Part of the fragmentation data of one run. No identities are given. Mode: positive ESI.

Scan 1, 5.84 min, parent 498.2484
182.0956	4
183.1018	29
184.0858	8
224.1066	8
225.1125	100
226.1164	13

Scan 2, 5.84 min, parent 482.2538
133.0965	4
141.0738	3
145.1010	3
187.1440	3
196.1142	15
197.1186	100
198.1235	16
210.1269	10
211.1012	4
211.1337	91
212.1388	16
277.1750	4
467.2290	3
482.2538	39

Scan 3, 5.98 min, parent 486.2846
159.1181	2
196.1115	15
197.1183	100
198.1215	13
210.1285	5
211.1337	57
212.1388	11
445.2121	4
471.2596	4
486.2851	44

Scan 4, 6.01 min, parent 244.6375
121.0412	6
159.1187	9
161.1313	6
171.1148	9
176.1504	7
181.0916	9
185.0547	7
187.1524	7
195.1201	7
197.1169	100
198.1192	12
211.1299	18
231.0898	9
235.1008	7

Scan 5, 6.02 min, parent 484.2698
196.1117	10
197.1180	99
198.1213	16
210.1270	7
211.1336	100
212.1375	18
469.2463	7
484.2694	81

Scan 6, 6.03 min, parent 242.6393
163.0617	3
164.0683	2
182.0956	3
183.1053	3
196.1112	13
197.1181	100
198.1214	17
211.1331	8
212.1393	2

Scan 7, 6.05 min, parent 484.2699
196.1119	16
197.1182	92
198.1213	17
210.1276	12
211.1338	100
212.1380	19
469.2462	6
484.2698	70

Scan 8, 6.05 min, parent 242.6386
163.0637	3
181.0870	2
182.0954	5
183.1016	3
196.1119	19
197.1177	100
198.1216	16
211.1326	6
212.1377	4

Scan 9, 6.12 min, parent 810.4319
177.1654	37
189.1641	35
191.1786	23
201.1626	17
203.1806	42
205.1955	57
235.1734	17
247.1696	31
261.1855	29
315.2257	18
347.1826	23
393.3549	18
439.3595	100
440.3625	52

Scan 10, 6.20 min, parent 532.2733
196.1115	12
197.1203	20
198.1252	4
210.1253	9
211.1334	100
212.1354	6
253.1987	4
396.2244	4
409.1526	5
440.2774	7
485.2728	7
517.1172	4
529.3217	6
532.2750	8

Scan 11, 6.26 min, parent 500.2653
146.0606	14
146.0934	3
197.0813	3
198.0894	9
211.0937	5
211.1359	3
212.1044	20
212.1342	4
213.1133	100
214.1162	12
288.1621	17
289.1613	12
498.3971	3
500.2646	5

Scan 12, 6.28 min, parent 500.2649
83.0856	5
146.0601	9
178.0879	4
198.0919	4
212.1147	5
213.1133	100
214.1180	18
256.1337	6
288.1595	13
289.1641	4
330.7150	5
497.3537	6
498.3210	6
500.2614	6

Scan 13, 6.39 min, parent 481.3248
109.0999	4
135.0495	4
149.0927	7
180.0866	3
196.1125	7
197.1171	14
211.1344	12
251.1840	3
301.0304	5
432.2205	5
456.2795	4
479.3111	20
479.3718	3
481.3270	100

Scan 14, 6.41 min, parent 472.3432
107.0874	10
119.0823	10
149.0966	16
159.1167	11
161.1338	12
173.1287	9
197.1190	12
203.1793	9
233.1562	9
327.2735	9
439.3186	12
454.3213	13
455.3197	17
472.3457	100

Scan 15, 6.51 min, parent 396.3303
89.0637	8
90.0673	8
97.1046	8
133.0852	22
135.1160	11
155.0620	7
170.0617	7
177.1134	13
195.0034	6
296.2934	100
326.9810	6
335.1840	9
343.1260	8
353.1968	13

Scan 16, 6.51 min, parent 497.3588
135.1178	2
136.0824	2
163.1461	3
184.0723	22
185.0734	4
195.1041	4
201.1673	3
211.1404	2
213.1608	3
379.3473	2
421.3401	4
439.3511	3
479.3165	2
497.3597	100

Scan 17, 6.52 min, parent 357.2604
77.9935	7
91.0515	5
99.0614	5
114.0926	6
129.0693	4
139.8902	4
184.0493	5
185.9329	5
212.1432	4
221.1503	5
246.9906	5
281.0850	4
334.6953	4
357.2612	100

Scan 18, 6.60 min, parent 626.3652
184.0346	4
207.0010	6
286.0692	13
292.3013	27
293.3032	6
310.3114	5
390.2771	5
477.9906	6
494.0125	4
534.3217	12
540.0045	4
541.0109	13
623.0314	100
624.0345	31

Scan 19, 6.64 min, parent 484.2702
183.1025	3
196.1121	11
197.1180	100
198.1212	13

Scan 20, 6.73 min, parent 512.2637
183.0849	2
184.0856	35
185.0898	8
197.1172	11
224.1051	6
225.1127	100
226.1146	10
493.3278	4
509.3301	3

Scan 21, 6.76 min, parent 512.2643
183.0813	4
184.0858	34
185.0850	3
197.1202	4
199.0964	5
201.1701	3
211.0991	5
211.1329	5
223.1019	4
224.1070	12
225.1131	100
226.1137	14
457.7370	3
483.2661	3

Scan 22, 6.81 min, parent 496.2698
109.0640	9
136.0761	7
171.1184	7
177.0665	6
196.1072	7
197.1199	43
210.1260	14
211.1328	100
212.1406	24
388.3017	6
479.3005	10
481.2419	8
494.3930	7
496.2710	23

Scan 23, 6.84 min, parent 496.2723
149.0979	4
169.0410	4
196.1145	12
197.1148	37
198.1241	13
206.1207	6
209.1228	7
210.1294	13
211.1341	100
212.1386	17
469.2878	7
479.3487	7
494.3408	6
496.2713	33

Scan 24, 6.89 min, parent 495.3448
121.0992	5
169.9918	5
173.1286	5
203.1868	5
205.1582	4
211.1351	11
235.1631	5
261.1919	5
437.2462	5
449.3984	5
477.2987	5
479.3578	5
493.3373	5
495.3448	100

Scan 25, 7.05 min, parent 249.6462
146.0610	4
177.0784	4
182.0922	5
183.1025	4
195.1017	2
196.1117	13
197.1178	100
198.1212	19
211.1340	13
212.1380	4

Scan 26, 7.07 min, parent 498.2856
196.1115	12
197.1181	66
198.1213	13
210.1272	18
211.1339	100
212.1372	28
483.2620	4
498.2853	40

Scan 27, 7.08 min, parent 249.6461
146.0589	5
155.0848	3
177.0774	3
182.0940	4
183.1027	5
196.1112	17
197.1176	100
198.1210	16
211.1339	12
212.1400	3

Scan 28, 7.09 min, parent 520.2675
84.0843	3
204.1782	3
209.1418	3
210.1316	9
211.0495	3
211.1334	100
212.1312	6
231.0928	3
251.1229	3
310.2549	3
351.3234	3
375.2390	3
454.1475	3
520.2695	49

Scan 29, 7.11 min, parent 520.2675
122.9902	7
123.0453	4
145.0617	4
153.0916	5
159.1172	4
210.1259	12
211.1342	100
212.1368	25
303.6842	4
379.2305	4
399.8726	5
479.3457	8
517.3730	5
520.2652	83

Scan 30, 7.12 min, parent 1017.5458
211.1342	5
519.2607	10
520.2668	100
521.2709	36
522.2738	6

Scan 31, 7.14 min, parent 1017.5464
112.0814	3
163.1504	3
172.0797	3
211.1290	4
382.2504	4
396.2598	3
498.1442	3
519.2619	26
520.2686	100
521.2770	26
522.2690	12
548.7828	3
736.9590	3
753.4843	3

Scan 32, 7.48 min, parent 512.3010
109.1015	2
157.0996	2
196.1104	6
197.1179	33
198.1208	3
210.1288	10
211.1326	100
212.1370	13
239.1627	3
322.0570	2
341.3045	3
512.3009	27

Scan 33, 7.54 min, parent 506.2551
83.0486	3
85.0304	3
93.0712	6
103.0568	4
105.0708	100
106.0748	6
111.0445	5
119.0493	19
121.0645	11
131.0835	4
167.0844	4
249.1112	52
250.1139	5
465.3375	4

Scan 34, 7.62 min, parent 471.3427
164.0137	6
181.1254	6
183.1105	21
188.8595	7
189.1639	6
197.1208	14
207.0567	6
230.9417	9
267.0209	6
321.2766	56
322.2807	35
328.2210	8
456.2852	8
471.3423	100

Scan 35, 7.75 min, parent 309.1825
195.1025	4
196.1122	35
197.1182	69
198.1204	11
210.1263	14
211.1336	100
212.1387	14
218.8713	3
250.1054	9
264.1259	11
265.1334	62
266.1375	7
291.1147	4
296.1464	4

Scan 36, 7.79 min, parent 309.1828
155.0862	7
181.0879	6
196.1104	41
197.1185	100
198.1204	14
211.1331	96
212.1327	10
236.8834	6
249.0960	8
250.1098	7
264.1236	7
265.1342	63
266.1377	12
291.1202	6

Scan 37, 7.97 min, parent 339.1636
140.9865	26
142.9992	39
149.0104	28
153.0220	34
169.0157	36
170.9962	49
174.9900	63
185.0102	50
189.0060	100
191.0002	26
201.0053	29
203.0207	26
225.0475	28
337.2070	61

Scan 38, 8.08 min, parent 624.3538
211.1334	18
212.1395	4
393.9724	3
455.9876	3
475.9941	3
477.9917	6
540.0070	11
541.0092	2
558.0184	4
622.0302	100

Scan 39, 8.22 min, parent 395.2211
116.9801	29
131.0000	22
148.9619	24
158.9958	33
170.9938	35
173.0083	22
174.9885	98
177.0058	24
179.0027	27
185.0108	41
189.0052	100
191.0191	18
203.0242	23
347.1895	18

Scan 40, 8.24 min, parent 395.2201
116.9833	17
131.0012	24
148.9612	21
153.0203	16
170.9940	41
173.0119	17
174.9899	100
176.9876	21
177.0069	19
185.0101	38
189.0050	82
191.0284	21
203.0210	35
367.1984	19

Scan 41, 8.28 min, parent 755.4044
95.0503	5
182.1091	16
183.1125	25
184.1207	15
191.0754	5
212.1188	12
213.1262	59
214.1274	8
267.9739	5
397.2208	5
433.1224	5
467.2527	12
468.2506	100
469.2549	50

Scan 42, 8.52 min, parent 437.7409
207.1009	3
210.1285	11
211.1340	100
212.1388	10
234.0942	4
235.0975	37
236.1015	13
237.1120	5
345.1687	4
380.1518	4

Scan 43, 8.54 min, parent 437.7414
210.1300	4
211.1344	100
212.1387	17
234.0923	5
235.0979	43
236.1002	11
238.1130	3
345.1698	2
380.1462	4
381.1564	2

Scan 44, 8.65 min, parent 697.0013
117.0946	58
136.0792	48
157.1203	88
327.1001	49
331.2102	100
362.9664	48
429.2852	52
447.3065	61
484.0198	48
505.3266	100
561.5469	52
621.4128	54
674.1379	49
679.4733	64

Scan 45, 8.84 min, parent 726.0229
117.0906	90
211.2124	34
217.0436	42
277.1918	32
313.1941	60
364.1719	32
387.2311	34
389.2549	100
447.2881	42
448.3042	36
505.3366	80
561.3710	32
563.3753	56
679.4700	32

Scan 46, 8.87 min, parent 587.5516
163.0752	3
273.1722	3
288.1433	4
301.1542	100
302.1566	15
587.5490	24

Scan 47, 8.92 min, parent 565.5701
109.1010	5
173.0876	5
189.0580	5
281.2936	11
282.2806	100
283.2847	17
299.3096	8
300.3046	7
309.3307	16
310.3132	47
311.3166	18
327.3350	16
468.6579	5
565.5703	5

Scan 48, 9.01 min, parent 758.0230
99.0807	8
115.0833	8
157.1212	7
233.1725	11
331.2085	8
389.2534	8
505.3315	15
545.3824	7
563.3781	14
621.4119	16
622.4302	8
737.4989	7
756.5165	8
758.0232	100

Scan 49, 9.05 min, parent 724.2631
174.0560	2
232.1148	3
361.0413	3
549.2205	3
621.1750	2
628.1718	2
629.1608	4
667.1918	8
669.2062	4
683.2322	100
684.2384	38
685.2296	57
686.2386	13
703.2441	3

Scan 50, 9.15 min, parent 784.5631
117.0910	28
175.1308	33
233.1697	63
389.2545	89
447.3029	62
448.2986	51
505.3302	63
558.4208	42
563.3768	100
621.4258	66
622.4210	44
679.4666	71
681.4991	32
737.4936	35

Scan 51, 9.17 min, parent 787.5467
99.0788	11
117.0899	14
157.1206	11
233.1768	28
313.2023	12
389.2549	11
447.3035	16
449.3103	11
563.3762	19
564.3755	16
621.4258	12
680.4539	14
737.5268	17
787.5442	100

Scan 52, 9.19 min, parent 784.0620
115.0759	100
157.1233	32
175.1336	70
215.1546	33
233.1738	100
313.1933	56
389.2506	78
447.2894	81
505.3465	53
506.3550	54
621.4065	40
622.4213	46
679.4587	94
680.4642	52

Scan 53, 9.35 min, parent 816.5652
157.1179	17
175.1324	27
191.1256	13
291.2166	18
389.2516	28
447.2987	13
505.3367	17
506.3337	20
563.3782	30
621.4284	20
679.4645	26
738.5095	19
814.5363	17
816.5689	100

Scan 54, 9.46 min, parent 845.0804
175.1337	7
190.9018	7
313.1985	7
389.2497	11
447.2919	12
487.3205	5
505.3405	10
563.3715	7
621.4194	14
622.4246	5
679.4636	14
737.4969	13
795.5464	5
845.0809	100

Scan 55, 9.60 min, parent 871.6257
115.0770	51
117.0910	48
175.1332	100
291.2180	36
313.1950	46
389.2525	62
447.2930	65
505.3348	76
506.3340	38
563.3747	75
621.4284	44
679.4623	60
737.5042	49
795.5566	70

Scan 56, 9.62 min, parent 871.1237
115.0751	52
117.0914	82
157.1233	40
175.1347	60
447.2893	73
505.3283	91
563.3751	100
621.4213	95
622.4202	52
679.4587	71
737.5032	74
795.5433	42
853.5829	38
854.5856	38

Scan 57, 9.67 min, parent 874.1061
117.0901	7
175.1318	10
233.1747	7
429.2802	8
447.2954	10
505.3365	9
563.3815	13
621.4274	9
622.4221	10
679.4536	10
680.4653	7
737.5159	8
853.5856	10
874.1042	100

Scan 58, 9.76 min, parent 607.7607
255.1511	43
273.1740	55
331.2114	63
389.2466	74
409.2656	38
409.7685	46
445.2717	44
447.3007	100
458.3024	36
505.3328	79
545.3701	44
563.3741	68
583.3854	44
605.3875	51

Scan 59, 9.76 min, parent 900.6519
115.0763	50
117.0913	70
175.1344	92
233.1760	63
389.2530	59
447.2971	83
505.3374	74
563.3798	73
621.4197	93
679.4556	57
737.5001	100
738.4976	42
795.5556	40
853.5901	70

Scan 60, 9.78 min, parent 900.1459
117.0907	83
175.1329	89
233.1740	41
291.2204	58
389.2530	38
447.2981	80
505.3452	64
563.3796	47
621.4247	100
679.4644	81
680.4570	42
737.5125	58
738.5161	37
795.5415	50

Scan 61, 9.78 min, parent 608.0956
117.0915	30
313.1971	34
371.2387	30
380.2537	28
389.2515	93
409.2762	70
447.2929	53
448.3026	42
467.3193	29
496.3307	34
505.3338	83
551.3682	29
563.3754	100
606.0691	32

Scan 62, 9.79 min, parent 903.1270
117.0889	10
175.1294	11
389.2562	15
447.2974	12
505.3360	20
506.3393	10
563.3755	15
564.3798	12
621.4186	15
679.4615	17
680.4623	13
737.4968	13
795.5482	12
903.1301	100

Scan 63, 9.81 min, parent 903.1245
117.0912	11
233.1762	13
389.2605	12
447.2940	11
448.3085	9
505.3336	14
506.3411	9
563.3768	24
621.4153	20
679.4664	11
680.4752	8
737.4949	12
795.5477	18
903.1291	100

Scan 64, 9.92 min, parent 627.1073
184.8877	34
331.2117	44
380.2449	35
389.2493	82
438.2893	36
447.2910	100
448.2888	34
467.3044	35
505.3360	93
563.3771	75
564.3859	48
621.4208	73
622.4222	36
624.0401	43

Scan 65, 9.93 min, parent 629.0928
331.2085	16
389.2535	27
409.7754	10
438.2878	15
447.2927	43
467.8117	17
487.3296	9
505.3346	25
561.3583	13
563.3811	30
564.3861	13
621.4211	24
622.4322	12
629.0965	100

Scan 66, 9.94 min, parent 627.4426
331.2076	40
371.2354	48
380.7475	26
389.2571	79
409.2710	73
447.2925	100
448.2926	29
505.3351	60
506.3336	33
525.3485	29
563.3840	51
621.4193	75
622.4205	27
624.0319	39

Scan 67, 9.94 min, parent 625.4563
331.2106	5
389.2554	10
393.9650	8
447.2925	13
475.9983	5
477.9905	5
505.3351	11
540.0049	12
541.0136	6
563.3822	6
621.4230	10
622.0296	100
622.4283	4
623.0345	46

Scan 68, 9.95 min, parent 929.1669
115.0739	57
117.0911	57
233.1720	41
389.2498	70
447.2938	94
505.3376	58
563.3765	100
621.4262	85
679.4619	59
737.5138	96
795.5536	58
796.5474	43
853.6033	61
911.6285	59

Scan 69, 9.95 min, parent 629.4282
313.2030	16
371.2402	15
380.7503	15
389.2536	35
409.2696	23
438.2843	18
447.2911	27
496.3252	17
505.3360	31
554.3685	15
563.3779	25
621.4213	28
622.4149	28
629.4285	100

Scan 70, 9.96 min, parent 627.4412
313.2006	36
331.2047	42
371.2400	48
389.2537	100
409.2713	23
438.2916	31
447.2936	58
448.3004	24
467.8089	29
487.3285	23
505.3376	67
563.3781	71
621.4211	58
622.4312	23

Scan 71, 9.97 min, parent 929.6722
115.0766	44
175.1323	76
233.1759	52
313.2012	43
389.2471	44
447.2874	49
505.3368	55
563.3732	100
621.4139	44
679.4645	76
737.5038	51
795.5496	58
796.5585	44
911.6273	38

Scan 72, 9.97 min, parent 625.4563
117.0906	4
351.2228	6
389.2534	11
447.2849	10
455.9960	5
477.9954	4
505.3354	7
540.0047	15
541.0121	6
558.0164	5
563.3801	11
621.4203	7
622.0308	100
623.0344	38

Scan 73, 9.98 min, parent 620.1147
175.1333	10
204.9722	8
389.2532	9
393.9746	21
413.9779	9
415.9744	20
455.9846	18
457.9867	8
475.9985	19
477.9874	35
505.3324	9
540.0065	100
558.0209	35
563.3718	11

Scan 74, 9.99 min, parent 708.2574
117.0897	13
389.2481	13
409.2629	12
438.2896	15
447.2903	22
496.3251	13
505.3284	18
554.8672	15
563.3793	15
583.4029	11
667.2376	100
668.2399	37
669.2392	58
679.4673	16

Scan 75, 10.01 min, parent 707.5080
389.2489	17
409.2695	9
438.2860	11
467.3077	14
496.3253	10
583.3919	12
612.4135	10
621.4136	10
667.2374	100
668.2397	33
669.2348	39
670.2434	11
670.4503	9
685.2474	14

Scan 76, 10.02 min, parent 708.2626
175.1326	22
233.1755	32
389.2550	25
409.2686	27
447.2970	32
496.3292	27
505.3456	29
525.3447	19
621.4210	22
667.2412	100
668.2441	35
669.2334	51
680.4602	20
700.4969	20

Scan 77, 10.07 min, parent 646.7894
117.0928	61
184.8878	43
291.2165	49
389.2494	100
409.2673	97
438.2849	73
447.2934	100
496.3302	80
505.3342	100
506.3359	41
563.3925	43
574.3831	40
621.4118	97
622.4175	71

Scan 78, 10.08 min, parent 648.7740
389.2495	24
390.2515	16
409.2660	20
429.2815	12
438.2880	27
447.2895	32
467.3109	16
467.8241	12
505.3300	33
525.8577	15
563.3755	30
621.4155	18
622.4252	15
648.7767	100

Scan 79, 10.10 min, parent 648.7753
342.2200	10
389.2525	19
409.2714	13
438.7897	13
447.2908	32
448.2966	11
467.3084	11
505.3323	17
506.3347	11
525.3403	9
563.3725	17
564.3776	11
621.4165	22
648.7747	100

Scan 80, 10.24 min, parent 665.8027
117.0899	27
380.2460	32
389.2546	59
400.2671	42
438.2883	38
438.7954	31
447.2917	92
448.2951	45
496.8361	29
503.3256	28
505.3391	100
506.3255	28
563.3759	73
621.4194	77

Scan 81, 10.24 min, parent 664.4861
117.0923	37
136.0629	63
313.1950	40
371.2454	29
389.2514	48
390.2526	30
438.2890	49
447.2935	76
467.3101	27
505.3412	68
563.3768	100
603.4136	26
621.4253	66
622.4336	34

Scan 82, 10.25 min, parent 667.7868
117.0912	12
351.2248	9
380.7454	10
389.2534	20
409.2679	19
438.2841	19
438.7883	13
447.2966	28
496.8313	17
505.3333	31
563.3784	22
621.4213	23
622.4186	11
667.7878	100

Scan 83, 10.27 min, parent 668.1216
233.1751	9
351.2307	10
389.2509	23
409.2649	11
438.2884	11
438.7865	10
447.2925	37
467.3029	14
496.3272	17
505.3336	20
563.3743	16
621.4170	10
622.4212	16
668.1246	100

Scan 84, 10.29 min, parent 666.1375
117.0888	37
313.1968	49
331.2071	49
389.2520	75
390.2551	42
409.2675	47
447.2954	92
448.2957	47
467.3109	49
496.3255	44
505.3351	100
506.3383	45
563.3726	68
621.4170	67

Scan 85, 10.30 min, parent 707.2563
313.1984	46
380.2456	58
389.2461	45
409.2658	75
447.2902	100
496.3294	63
505.3358	79
525.3499	81
525.8525	51
554.3745	63
563.3739	40
612.9145	51
621.4209	40
679.4581	82

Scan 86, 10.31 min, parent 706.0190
175.1314	52
389.2527	86
438.2829	53
447.2939	75
467.3079	100
496.3283	65
505.3318	77
554.3685	73
554.8812	67
563.3754	67
583.8891	43
612.4146	79
621.4164	66
679.4619	75

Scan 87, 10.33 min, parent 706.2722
117.0907	71
175.1306	57
233.1754	62
389.2520	78
438.2856	53
447.2935	100
467.3124	69
496.3340	52
505.3329	100
525.3477	50
563.3777	69
583.3964	63
621.4189	75
679.4643	75

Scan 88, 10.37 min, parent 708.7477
117.0919	53
389.2500	60
409.2662	70
438.2857	74
447.2950	68
467.3065	51
496.3264	66
505.3348	67
525.3503	48
554.3727	75
563.3801	61
583.3925	61
621.4262	50
679.4581	100

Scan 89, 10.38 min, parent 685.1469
233.1753	51
313.2058	44
389.2487	45
390.2549	36
409.2679	38
438.2970	44
447.2889	56
467.3152	49
496.3245	26
505.3327	46
563.3780	52
621.4238	31
679.4618	100
680.4622	26

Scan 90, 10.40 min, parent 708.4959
389.2536	60
409.2661	54
438.2887	93
447.2928	100
496.3292	81
505.3355	84
525.3496	100
554.3707	64
563.3766	72
583.3916	60
621.4183	65
641.4331	51
679.4672	96
699.4837	52

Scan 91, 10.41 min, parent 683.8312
117.0928	55
175.1343	49
233.1750	44
313.1940	41
331.2079	53
389.2481	76
438.2866	35
447.2945	75
467.3098	72
496.8335	39
505.3350	100
563.3762	70
621.4147	66
679.4615	66

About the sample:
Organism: Mus musculus
Mass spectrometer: impact
Study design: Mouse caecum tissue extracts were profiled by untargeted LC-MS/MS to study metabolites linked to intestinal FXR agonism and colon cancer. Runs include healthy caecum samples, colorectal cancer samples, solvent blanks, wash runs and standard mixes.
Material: caecum tissue
Health: healthy
Method: C18 RP-UHPLC, Bruker Maxis Impact, positive ESI
Extract: methanol-water (1:1)
Title: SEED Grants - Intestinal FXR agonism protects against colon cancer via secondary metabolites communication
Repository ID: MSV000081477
